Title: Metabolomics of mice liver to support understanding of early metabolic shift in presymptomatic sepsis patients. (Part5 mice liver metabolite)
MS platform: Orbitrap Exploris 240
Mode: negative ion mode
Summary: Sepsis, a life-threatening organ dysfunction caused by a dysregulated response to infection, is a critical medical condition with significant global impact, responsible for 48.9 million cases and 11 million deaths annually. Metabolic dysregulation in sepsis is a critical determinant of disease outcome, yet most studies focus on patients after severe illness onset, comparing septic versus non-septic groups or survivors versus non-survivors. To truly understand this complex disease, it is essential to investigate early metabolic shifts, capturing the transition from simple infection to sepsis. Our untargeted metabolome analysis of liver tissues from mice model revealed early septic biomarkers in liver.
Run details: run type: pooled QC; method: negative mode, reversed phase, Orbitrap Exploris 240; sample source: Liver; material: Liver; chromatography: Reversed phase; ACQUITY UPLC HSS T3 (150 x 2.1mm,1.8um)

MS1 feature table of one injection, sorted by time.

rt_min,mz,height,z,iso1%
8.52,123.878,9.8e4,-,-
8.52,223.901,9.0e4,-,-
8.52,242.888,7.9e4,-,-
8.52,102.933,7.4e4,-,-
8.52,121.905,6.0e4,-,-
8.52,193.857,5.4e4,-,-
8.52,172.909,4.7e4,-,-
8.53,216.864,8.9e4,-,-
8.53,161.894,5.5e4,-,-
8.53,624.707,4.5e4,-,-
8.54,193.877,2.6e5,-,-
8.54,253.919,1.7e5,-,-
8.54,245.887,7.5e4,-,-
8.54,155.897,4.5e4,-,-
8.54,231.871,4.3e4,-,-
8.54,289.895,4.2e4,-,-
8.54,263.866,3.9e4,-,-
8.55,307.856,2.9e5,-,-
8.55,235.858,6.2e4,-,-
8.55,384.935,6.1e4,-,-
8.55,657.750,4.9e4,-,-
8.55,199.887,4.7e4,-,-
8.55,318.798,4.7e4,-,-
8.55,747.692,4.5e4,-,-
8.56,123.902,2.1e5,-,-
8.56,349.836,1.8e5,-,-
8.56,365.141,1.6e5,1,27
8.56,521.774,1.1e5,-,-
8.56,240.872,1.1e5,-,-
8.56,433.128,7.0e4,-,-
8.56,511.071,5.5e4,-,-
8.57,353.849,6.9e4,-,-
8.57,443.083,6.9e4,-,-
8.57,589.762,6.2e4,-,-
8.57,219.845,4.8e4,-,-
8.57,407.879,4.5e4,-,-
8.57,579.059,4.3e4,-,-
8.57,474.781,4.2e4,-,-
8.57,294.869,4.1e4,-,-
8.57,178.904,4.0e4,-,-
8.59,200.859,1.1e5,-,-
8.59,219.952,1.1e5,-,-
8.59,98.939,9.5e4,-,-
8.59,382.130,5.8e4,-,-
8.59,197.902,5.3e4,-,-
8.59,202.929,4.5e4,-,-
8.59,175.910,4.4e4,-,-
8.59,647.047,4.4e4,-,-
8.59,410.812,3.9e4,-,-
8.60,248.904,3.1e5,-,-
8.60,158.908,2.3e5,-,-
8.60,220.896,8.1e4,-,-
8.60,536.805,5.1e4,-,-
8.60,436.132,4.3e4,-,-
8.61,102.933,6.8e4,-,-
8.62,233.155,5.3e4,-,-
8.62,593.796,4.9e4,-,-
8.62,497.850,4.9e4,-,-
8.62,87.925,4.3e4,-,-
8.63,178.978,1.6e5,-,-
8.63,189.858,5.5e4,-,-
8.63,309.857,3.9e4,-,-
8.64,183.848,1.8e5,-,-
8.64,724.703,6.1e4,-,-
8.64,672.780,4.7e4,-,-
8.64,324.835,4.5e4,-,-
8.64,530.792,4.3e4,-,-
8.65,102.934,6.5e4,-,-
8.65,207.976,5.9e4,-,-
8.65,339.807,5.4e4,-,-
8.65,310.857,5.3e4,-,-
8.65,207.968,4.8e4,-,-
8.65,209.919,4.7e4,-,-
8.65,136.984,4.6e4,-,-
8.66,129.867,1.3e5,-,-
8.66,197.890,1.3e5,-,-
8.66,204.018,5.7e4,-,-
8.66,586.818,5.3e4,-,-
8.67,371.901,8.7e4,-,-
8.67,170.910,6.1e4,-,-
8.67,446.906,5.4e4,-,-
8.67,604.793,4.3e4,-,-
8.68,203.886,2.5e5,-,-
8.68,161.850,1.1e5,-,-
8.68,223.901,9.8e4,-,-
8.68,186.904,9.7e4,-,-
8.68,230.843,9.5e4,-,-
8.68,191.860,6.1e4,-,-
8.68,163.978,5.5e4,-,-
8.68,93.909,5.2e4,-,-
8.68,302.912,5.1e4,-,-
8.68,160.977,4.7e4,-,-
8.68,143.932,4.6e4,-,-
8.68,426.829,4.0e4,-,-
8.70,238.875,3.0e5,-,-
8.70,313.239,2.7e5,-,-
8.70,458.161,8.3e4,-,-
8.70,448.132,8.2e4,-,-
8.70,281.903,7.1e4,-,-
8.70,438.103,5.2e4,-,-
8.71,602.793,9.3e4,-,-
8.71,473.836,7.3e4,-,-
8.71,250.884,5.3e4,-,-
8.71,212.921,4.3e4,-,-
8.72,149.887,1.9e5,-,-
8.72,576.862,4.8e4,-,-
8.72,288.937,4.7e4,-,-
8.73,338.874,1.1e5,-,-
8.73,219.951,8.4e4,-,-
8.73,439.889,7.5e4,-,-
8.73,440.886,7.3e4,-,-
8.73,106.944,5.4e4,-,-
8.73,251.938,4.8e4,-,-
8.73,550.800,4.4e4,-,-
8.74,529.802,2.3e5,-,-
8.74,524.849,9.9e4,-,-
8.74,180.906,7.4e4,-,-
8.74,222.951,7.0e4,-,-
8.74,527.808,4.2e4,-,-
8.75,488.829,8.2e4,-,-
8.76,738.767,4.4e4,-,-
8.77,271.929,7.5e4,-,-
8.77,480.811,5.7e4,-,-
8.77,342.854,3.9e4,-,-
8.78,297.925,5.2e4,-,-
8.78,301.213,3.9e4,-,-
8.79,569.206,1.7e5,1,55
8.79,692.205,9.3e4,-,-
8.79,92.920,9.1e4,-,-
8.79,615.195,7.9e4,-,-
8.79,683.256,7.2e4,-,-
8.79,573.218,7.1e4,-,-
8.79,544.204,6.5e4,-,-
8.79,278.890,4.8e4,-,-
8.79,147.942,4.4e4,-,-
8.80,559.176,2.0e5,-,-
8.80,527.275,1.8e5,1,35
8.80,725.149,1.8e5,1,32
8.80,265.148,1.7e5,-,-
8.80,598.239,1.6e5,-,-
8.80,761.198,1.3e5,1,40
8.80,715.200,1.3e5,1,42
8.80,737.498,1.2e5,-,-
8.80,793.136,1.2e5,-,-
8.80,376.891,1.1e5,-,-
8.80,620.224,1.1e5,-,-
8.80,611.155,9.6e4,-,-
8.80,469.264,8.7e4,-,-
8.80,687.194,8.1e4,-,-
8.80,574.224,7.2e4,-,-
8.80,755.181,7.1e4,-,-
8.80,655.165,6.8e4,-,-
8.80,455.312,5.9e4,-,-
8.80,509.236,5.8e4,-,-
8.80,501.317,5.3e4,-,-
8.80,737.149,4.8e4,-,-
8.80,344.864,4.7e4,-,-
8.80,186.114,4.6e4,-,-
8.80,203.074,4.5e4,-,-
8.80,623.227,4.4e4,-,-
8.80,391.908,4.1e4,-,-
8.80,764.131,3.9e4,-,-
8.82,923.544,2.8e5,1,87
8.82,410.299,2.8e5,-,-
8.82,421.227,2.7e5,1,29
8.82,541.264,2.5e5,1,26
8.82,539.173,2.2e5,-,-
8.82,615.268,2.2e5,1,35
8.82,624.216,2.2e5,-,-
8.82,456.304,2.0e5,-,-
8.82,913.588,2.0e5,-,-
8.82,609.251,1.8e5,-,-
8.82,703.166,1.7e5,-,-
8.82,496.284,1.6e5,-,-
8.82,501.202,1.5e5,-,-
8.82,647.205,1.5e5,1,27
8.82,560.183,1.5e5,-,-
8.82,523.288,1.2e5,-,-
8.82,110.976,1.2e5,-,-
8.82,203.087,1.1e5,-,-
8.82,494.229,1.0e5,-,-
8.82,677.238,9.5e4,-,-
8.82,561.232,9.3e4,-,-
8.82,293.178,8.7e4,-,-
8.82,300.920,8.6e4,-,-
8.82,555.197,8.6e4,1,43
8.82,313.164,8.5e4,-,-
8.82,569.306,8.0e4,-,-
8.82,621.226,7.9e4,-,-
8.82,647.132,7.7e4,-,-
8.82,561.174,7.3e4,-,-
8.82,629.220,7.1e4,-,-
8.82,353.200,6.8e4,-,-
8.82,101.981,6.8e4,-,-
8.82,152.978,6.6e4,-,-
8.82,649.131,6.3e4,-,-
8.82,669.161,6.1e4,-,-
8.82,572.147,5.9e4,-,-
8.82,175.942,5.5e4,-,-
8.82,248.922,5.3e4,-,-
